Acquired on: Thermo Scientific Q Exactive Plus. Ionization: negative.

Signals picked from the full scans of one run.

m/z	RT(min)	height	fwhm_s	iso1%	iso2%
511.3282	10.29	9.1e4	8	32	-
720.3033	10.30	3.1e5	3	71	-
297.1249	10.30	1.9e5	3	18	-
315.1358	10.30	1.9e5	3	-	-
253.1350	10.30	1.4e5	3	17	-
697.3001	10.30	1.3e5	3	67	-
514.2847	10.30	8.7e4	3	39	-
1003.5365	10.31	3.6e5	4	47	16
429.1956	10.31	3.8e5	4	21	-
421.2600	10.31	3.4e5	3	25	-
467.2654	10.31	2.4e5	4	31	-
485.1857	10.31	2.3e5	4	27	-
163.0403	10.31	1.4e5	5	13	-
512.2692	10.33	1.2e5	5	-	-
499.3277	10.33	8.9e4	4	43	-
450.2977	10.34	1.1e5	7	23	-
583.2678	10.34	9.8e4	3	30	-
535.3757	10.35	1.5e5	3	31	-
701.3694	10.35	9.0e4	3	44	-
633.2935	10.36	2.2e5	3	36	9
566.2877	10.37	1.4e5	3	-	-
431.1384	10.37	2.4e5	3	20	-
293.1035	10.38	1.2e5	5	18	-
480.2970	10.38	9.9e4	4	44	12
1047.5645	10.39	3.0e5	3	53	16
364.1804	10.39	1.1e5	3	18	-
272.1297	10.39	8.7e4	4	15	-
624.3394	10.41	4.9e5	3	32	9
413.2009	10.41	1.9e5	4	24	-
484.2745	10.41	1.3e5	3	36	-
693.3530	10.41	1.1e5	3	32	-
553.2095	10.41	2.2e5	3	29	-
570.1999	10.41	1.1e5	3	28	-
381.2287	10.43	2.4e5	4	24	-
526.2486	10.43	3.8e5	4	29	-
181.1237	10.43	1.4e5	4	-	-
247.0955	10.43	1.4e5	3	-	-
397.2058	10.43	1.1e5	4	28	-
409.2238	10.43	8.5e4	7	20	-
279.1605	10.44	1.4e5	4	22	-
497.3127	10.45	1.5e5	4	-	-
302.6173	10.45	9.4e4	46	-	-
89.0245	10.46	7.8e5	58	-	-
223.0978	10.46	2.7e5	3	12	-
343.2128	10.47	7.3e5	4	18	-
214.8803	10.47	2.9e5	15	-	-
373.0932	10.47	1.9e5	4	17	-
429.1957	10.47	1.3e5	4	-	-
241.8993	10.47	1.3e5	13	-	-
179.1079	10.47	9.6e4	4	-	-
650.2599	10.47	9.3e4	4	39	-
1029.6168	10.48	9.1e5	2	62	27
1091.5710	10.48	2.9e5	3	53	21
599.2629	10.48	2.4e5	5	33	8
1051.5993	10.48	2.1e5	3	59	25
614.2092	10.48	2.0e5	4	34	-
128.5727	10.48	1.3e5	3	-	-
1074.6558	10.48	1.3e5	3	59	36
216.8771	10.48	8.6e4	15	-	-
317.1510	10.49	1.4e5	4	25	-
255.1506	10.49	1.3e5	3	18	-
621.2829	10.49	1.2e5	4	33	-
607.3141	10.50	4.1e5	7	36	6
426.1959	10.50	3.2e5	3	26	-
553.3208	10.50	1.9e5	5	34	-
299.1404	10.50	1.5e5	4	16	-
178.9781	10.50	1.0e5	96	-	-
731.3862	10.50	9.5e4	3	31	-
513.2899	10.50	8.5e4	4	-	-
377.1973	10.50	8.1e4	3	23	-
480.2144	10.51	3.7e5	6	28	9
567.2999	10.52	2.9e5	5	33	-
534.3080	10.52	8.8e4	3	42	-
273.1169	10.52	8.7e4	4	16	-
329.2336	10.52	1.2e5	4	20	-
626.3549	10.55	4.6e5	3	36	8
567.3186	10.55	8.4e4	3	31	-
1135.5987	10.55	2.5e5	3	58	22
529.3388	10.55	2.0e5	3	31	-
529.2847	10.56	1.3e5	6	26	-
639.2768	10.56	1.2e5	3	53	-
453.2871	10.56	1.1e5	3	30	-
415.2164	10.57	1.6e5	3	23	-
405.2647	10.58	2.5e5	4	25	-
351.2180	10.60	1.5e5	4	21	-
271.0615	10.61	1.8e5	4	17	-
282.1349	10.62	7.6e5	3	14	-
146.9661	10.62	5.6e5	8	-	-
1179.6255	10.62	1.6e5	3	60	23
271.1555	10.63	9.5e4	4	17	-
499.3282	10.64	8.6e4	3	35	-
531.3002	10.65	3.1e5	4	27	4
146.9661	10.66	6.0e5	3	-	-
379.2129	10.66	4.3e5	3	23	-
456.2605	10.66	3.2e5	3	27	-
329.2337	10.66	8.2e4	4	-	-
485.1855	10.68	5.0e5	4	25	2
225.1135	10.68	1.2e5	7	13	-
393.2650	10.68	8.5e4	4	23	-
345.2285	10.68	8.0e4	4	-	-
